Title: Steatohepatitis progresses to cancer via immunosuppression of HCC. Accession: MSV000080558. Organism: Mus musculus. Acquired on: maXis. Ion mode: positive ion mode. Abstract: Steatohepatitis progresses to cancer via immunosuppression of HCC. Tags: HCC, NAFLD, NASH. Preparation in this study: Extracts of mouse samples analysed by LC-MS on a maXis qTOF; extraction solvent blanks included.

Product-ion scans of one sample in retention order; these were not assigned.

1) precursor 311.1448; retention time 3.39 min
#,m/z,intensità
1,99.121,719
2,107.052,666
3,120.062,596
4,159.120,631
5,242.112,719
6,249.167,947
7,255.159,999
8,264.185,719
9,286.123,701
10,303.190,614

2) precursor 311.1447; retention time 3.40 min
#,m/z,intensità
1,154.087,164
2,166.084,190
3,168.102,221
4,210.144,186
5,245.070,195
6,263.078,177
7,290.114,172
8,309.178,283
9,309.217,168
10,311.143,999

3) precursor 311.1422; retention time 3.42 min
#,m/z,intensità
1,81.070,133
2,127.094,168
3,199.108,139
4,249.144,133
5,268.041,126
6,274.093,133
7,292.125,142
8,295.167,165
9,309.129,217
10,311.142,999

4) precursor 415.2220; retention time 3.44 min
#,m/z,intensità
1,137.058,341
2,179.029,336
3,220.134,687
4,250.144,529
5,267.155,465
6,297.071,979
7,395.290,232
8,413.207,282
9,413.253,999
10,413.296,267

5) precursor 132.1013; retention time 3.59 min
#,m/z,intensità
1,86.098,999
2,113.960,95
3,122.017,69
4,132.104,924

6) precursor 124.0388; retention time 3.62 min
#,m/z,intensità
1,80.048,54
2,124.039,999

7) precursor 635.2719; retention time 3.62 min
#,m/z,intensità
1,148.078,257
2,305.152,979
3,313.114,317
4,349.175,325
5,474.178,510
6,591.279,999
7,592.285,505
8,633.250,289
9,633.303,277
10,635.278,618

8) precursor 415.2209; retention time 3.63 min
#,m/z,intensità
1,137.057,105
2,220.130,115
3,221.140,96
4,237.155,159
5,250.139,133
6,267.174,120
7,397.207,114
8,413.127,115
9,413.248,307
10,415.224,999

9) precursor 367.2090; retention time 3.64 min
#,m/z,intensità
1,183.116,591
2,191.120,591
3,211.143,540
4,227.093,611
5,285.185,999
6,321.219,500
7,349.194,866
8,350.212,520
9,351.218,448
10,365.190,856

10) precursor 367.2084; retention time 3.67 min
#,m/z,intensità
1,97.101,129
2,214.143,122
3,251.160,192
4,267.181,280
5,333.203,122
6,337.206,179
7,347.179,198
8,365.157,192
9,365.197,273
10,367.203,999

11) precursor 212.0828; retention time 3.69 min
#,m/z,intensità
1,138.058,83
2,146.036,70
3,149.063,61
4,165.065,61
5,165.151,131
6,196.093,68
7,203.244,59
8,209.050,59
9,210.096,97
10,212.082,999

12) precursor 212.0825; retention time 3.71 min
#,m/z,intensità
1,135.122,77
2,137.014,73
3,144.129,71
4,153.068,69
5,175.035,114
6,190.075,85
7,201.095,112
8,202.152,87
9,203.078,75
10,212.083,999

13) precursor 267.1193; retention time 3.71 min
#,m/z,intensità
1,84.086,83
2,134.071,81
3,171.067,83
4,182.059,73
5,187.141,86
6,232.126,86
7,248.136,98
8,260.154,76
9,265.278,96
10,267.118,999

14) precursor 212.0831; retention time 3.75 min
#,m/z,intensità
1,83.084,114
2,106.037,114
3,134.996,121
4,148.077,263
5,181.049,128
6,188.046,146
7,189.875,132
8,192.086,231
9,195.122,117
10,212.081,999

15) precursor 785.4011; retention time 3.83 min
#,m/z,intensità
1,132.085,697
2,133.090,81
3,156.074,63
4,213.122,152
5,288.138,238
6,387.209,375
7,399.217,62
8,545.287,70
9,573.289,301
10,785.404,999

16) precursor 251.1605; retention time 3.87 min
#,m/z,intensità
1,141.042,121
2,142.062,133
3,143.081,125
4,174.063,133
5,188.114,162
6,193.081,312
7,196.154,142
8,229.003,154
9,231.104,133
10,251.159,999

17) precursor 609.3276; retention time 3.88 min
#,m/z,intensità
1,343.163,236
2,344.173,205
3,359.159,593
4,466.231,999
5,467.240,783
6,468.246,357
7,589.296,257
8,591.312,408
9,607.314,419
10,609.332,647

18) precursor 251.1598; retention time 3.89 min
#,m/z,intensità
1,109.099,166
2,114.070,201
3,191.102,196
4,194.058,206
5,202.002,206
6,231.056,166
7,234.113,161
8,237.004,176
9,238.098,161
10,251.161,999

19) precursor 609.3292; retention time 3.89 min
#,m/z,intensità
1,299.135,203
2,359.160,919
3,464.211,196
4,466.236,684
5,467.235,352
6,468.246,570
7,591.321,492
8,592.319,196
9,607.305,399
10,609.333,999

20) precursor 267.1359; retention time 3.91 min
#,m/z,intensità
1,107.049,144
2,121.062,138
3,133.069,232
4,147.078,163
5,159.081,147
6,208.054,125
7,210.046,128
8,219.032,125
9,223.123,138
10,267.135,999

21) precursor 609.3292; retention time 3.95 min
#,m/z,intensità
1,129.104,335
2,299.135,393
3,331.168,320
4,359.157,946
5,466.232,926
6,486.281,325
7,591.314,912
8,606.315,984
9,607.310,824
10,609.330,999

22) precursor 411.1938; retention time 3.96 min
#,m/z,intensità
1,145.028,234
2,147.043,280
3,149.056,132
4,177.055,999
5,178.057,135
6,235.059,248
7,235.143,456
8,265.153,389
9,409.211,338
10,411.190,990

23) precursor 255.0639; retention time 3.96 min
#,m/z,intensità
1,165.131,75
2,197.121,69
3,210.095,67
4,226.122,77
5,231.123,75
6,234.087,108
7,234.159,69
8,239.045,75
9,245.098,93
10,255.066,999

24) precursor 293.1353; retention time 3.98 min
#,m/z,intensità
1,123.046,76
2,133.032,53
3,147.045,134
4,217.145,73
5,242.147,50
6,243.080,50
7,251.159,56
8,273.181,55
9,276.153,61
10,293.136,999

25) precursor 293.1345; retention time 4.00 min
#,m/z,intensità
1,113.057,95
2,122.067,100
3,149.061,110
4,203.121,90
5,274.149,113
6,274.184,105
7,277.179,172
8,280.099,100
9,282.039,97
10,293.136,999

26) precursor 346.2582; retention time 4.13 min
#,m/z,intensità
1,142.124,158
2,153.092,166
3,224.123,279
4,271.160,194
5,292.122,186
6,303.132,162
7,329.114,218
8,334.153,429
9,344.180,263
10,346.259,999

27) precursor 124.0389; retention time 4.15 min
#,m/z,intensità
1,99.950,42
2,124.038,999

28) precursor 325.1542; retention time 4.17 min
#,m/z,intensità
1,107.049,227
2,123.042,175
3,144.079,999
4,149.013,227
5,215.114,161
6,241.153,209
7,269.157,214
8,279.157,218
9,315.086,183
10,323.238,166

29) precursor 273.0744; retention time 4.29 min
#,m/z,intensità
1,95.051,111
2,121.031,111
3,140.031,122
4,160.127,138
5,163.951,111
6,190.858,125
7,207.127,108
8,211.112,132
9,254.095,108
10,273.070,999

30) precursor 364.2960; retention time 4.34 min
#,m/z,intensità
1,164.111,138
2,171.076,134
3,233.153,127
4,248.150,138
5,291.233,127
6,337.003,142
7,347.134,156
8,349.194,167
9,362.164,153
10,364.291,999

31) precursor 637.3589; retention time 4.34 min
#,m/z,intensità
1,339.137,136
2,343.165,255
3,344.168,144
4,466.234,617
5,467.235,233
6,468.248,354
7,591.316,999
8,592.319,345
9,593.320,164
10,637.360,603

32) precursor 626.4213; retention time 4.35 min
#,m/z,intensità
1,84.047,95
2,171.111,142
3,329.190,117
4,329.229,129
5,412.300,97
6,468.331,99
7,512.340,99
8,608.424,101
9,623.317,153
10,626.424,999

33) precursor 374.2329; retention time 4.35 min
#,m/z,intensità
1,117.068,215
2,123.117,390
3,157.099,305
4,215.180,187
5,313.218,219
6,330.143,183
7,337.247,341
8,372.186,248
9,372.267,199
10,374.229,999

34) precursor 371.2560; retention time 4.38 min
#,m/z,intensità
1,95.087,342
2,138.053,457
3,149.100,350
4,157.098,371
5,211.143,350
6,225.162,371
7,274.192,364
8,353.171,421
9,353.247,921
10,371.259,999

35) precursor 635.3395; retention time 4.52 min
#,m/z,intensità
1,299.137,360
2,387.192,999
3,388.193,350
4,464.216,460
5,466.232,703
6,512.272,340
7,513.284,330
8,589.296,500
9,591.313,447
10,635.340,701

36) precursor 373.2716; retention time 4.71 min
#,m/z,intensità
1,122.102,166
2,123.077,209
3,175.073,250
4,247.172,266
5,355.256,271
6,356.265,223
7,371.114,527
8,371.227,323
9,371.260,480
10,373.268,999

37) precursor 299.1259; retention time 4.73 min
#,m/z,intensità
1,107.047,835
2,133.064,622
3,145.112,590
4,225.155,672
5,241.139,573
6,270.192,639
7,286.047,934
8,296.160,639
9,297.164,573
10,299.130,999

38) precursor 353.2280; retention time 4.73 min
#,m/z,intensità
1,126.058,121
2,201.171,124
3,226.089,124
4,261.112,157
5,322.182,193
6,331.185,134
7,342.655,166
8,351.213,999
9,351.284,180
10,353.230,836

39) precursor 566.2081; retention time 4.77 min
#,m/z,intensità
1,409.204,106
2,427.216,431
3,428.221,87
4,445.224,567
5,446.227,234
6,463.237,231
7,525.184,172
8,543.193,999
9,544.191,193
10,564.337,91

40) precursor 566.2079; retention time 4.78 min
#,m/z,intensità
1,409.207,145
2,427.217,648
3,429.224,107
4,445.224,999
5,446.228,231
6,463.234,336
7,525.182,199
8,543.191,979
9,544.198,341
10,564.353,134

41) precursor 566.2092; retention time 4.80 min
#,m/z,intensità
1,409.202,170
2,410.207,148
3,427.212,292
4,445.228,430
5,469.295,165
6,525.184,183
7,543.192,999
8,544.192,226
9,545.197,198
10,563.368,173

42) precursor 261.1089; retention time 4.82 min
#,m/z,intensità
1,84.080,139
2,121.099,154
3,133.102,129
4,149.007,129
5,159.126,169
6,177.024,189
7,229.177,129
8,237.085,124
9,243.225,124
10,261.110,999

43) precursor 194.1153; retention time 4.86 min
#,m/z,intensità
1,97.995,63
2,111.118,119
3,120.044,56
4,134.070,86
5,135.047,225
6,152.930,99
7,159.118,66
8,189.081,79
9,189.097,66
10,194.119,999

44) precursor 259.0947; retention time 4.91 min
#,m/z,intensità
1,99.081,60
2,121.065,619
3,137.061,182
4,149.059,999
5,150.059,63
6,154.085,57
7,165.054,210
8,213.087,147
9,257.264,53
10,259.097,859

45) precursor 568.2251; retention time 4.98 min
#,m/z,intensità
1,393.207,138
2,411.220,370
3,412.219,178
4,429.231,190
5,447.241,374
6,465.246,118
7,527.202,494
8,528.197,171
9,545.207,999
10,546.208,166

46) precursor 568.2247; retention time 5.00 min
#,m/z,intensità
1,393.212,285
2,411.219,439
3,412.221,204
4,429.232,401
5,447.237,217
6,491.177,107
7,527.196,585
8,528.196,145
9,545.207,999
10,546.211,143

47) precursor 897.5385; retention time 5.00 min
#,m/z,intensità
1,199.147,80
2,261.189,70
3,355.259,818
4,356.262,189
5,371.256,144
6,373.273,999
7,374.276,289
8,391.284,148
9,799.575,227
10,800.563,125

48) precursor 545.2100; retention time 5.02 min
#,m/z,intensità
1,86.097,426
2,187.114,426
3,356.267,663
4,411.229,491
5,429.302,999
6,507.492,450
7,542.282,581
8,542.345,950
9,543.274,516
10,543.346,573

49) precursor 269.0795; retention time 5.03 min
#,m/z,intensità
1,99.078,61
2,123.100,71
3,163.100,63
4,197.056,122
5,198.068,90
6,213.088,78
7,226.059,115
8,251.177,82
9,254.047,63
10,269.082,999

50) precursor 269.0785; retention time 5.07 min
#,m/z,intensità
1,147.116,158
2,161.134,144
3,162.998,158
4,163.034,140
5,167.062,185
6,181.103,180
7,197.057,239
8,238.175,162
9,249.114,162
10,269.075,999

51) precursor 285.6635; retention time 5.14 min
#,m/z,intensità
1,206.113,533
2,215.117,613
3,224.123,999
4,233.129,611
5,242.137,653
6,251.139,678
7,260.144,763
8,263.147,236
9,272.153,424
10,274.160,337

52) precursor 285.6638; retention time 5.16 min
#,m/z,intensità
1,215.120,454
2,224.123,702
3,233.129,459
4,242.133,454
5,251.141,758
6,260.145,649
7,263.150,272
8,269.103,165
9,272.157,999
10,283.160,166

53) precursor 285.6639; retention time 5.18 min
#,m/z,intensità
1,206.112,264
2,215.119,433
3,224.123,679
4,233.129,434
5,242.135,608
6,251.139,469
7,260.146,999
8,272.153,296
9,274.156,236
10,283.155,235

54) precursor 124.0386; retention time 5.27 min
#,m/z,intensità
1,92.891,47
2,124.039,999

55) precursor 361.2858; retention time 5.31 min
#,m/z,intensità
1,133.101,133
2,151.081,92
3,173.133,126
4,231.135,89
5,245.196,167
6,325.215,99
7,344.258,124
8,359.187,202
9,359.262,174
10,361.285,999

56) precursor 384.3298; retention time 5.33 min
#,m/z,intensità
1,91.057,24
2,348.065,22
3,348.289,163
4,349.287,33
5,350.291,24
6,361.908,22
7,365.314,999
8,366.311,187
9,382.268,21
10,384.326,48

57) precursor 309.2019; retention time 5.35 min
#,m/z,intensità
1,81.076,145
2,95.084,217
3,147.077,236
4,159.121,159
5,160.087,174
6,239.129,179
7,279.145,154
8,285.158,150
9,291.192,212
10,309.201,999

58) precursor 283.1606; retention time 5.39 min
#,m/z,intensità
1,194.101,254
2,206.111,205
3,215.117,706
4,224.125,999
5,233.131,988
6,242.132,300
7,251.140,388
8,260.144,438
9,263.147,201
10,272.160,201

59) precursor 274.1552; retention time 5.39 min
#,m/z,intensità
1,147.115,261
2,223.109,261
3,224.123,476
4,233.126,999
5,234.132,422
6,250.145,288
7,256.162,503
8,260.134,275
9,272.127,268
10,272.153,603

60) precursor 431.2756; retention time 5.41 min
#,m/z,intensità
1,159.080,82
2,201.160,120
3,334.140,132
4,355.259,105
5,373.271,138
6,387.223,103
7,414.313,82
8,429.224,107
9,429.270,194
10,431.278,999
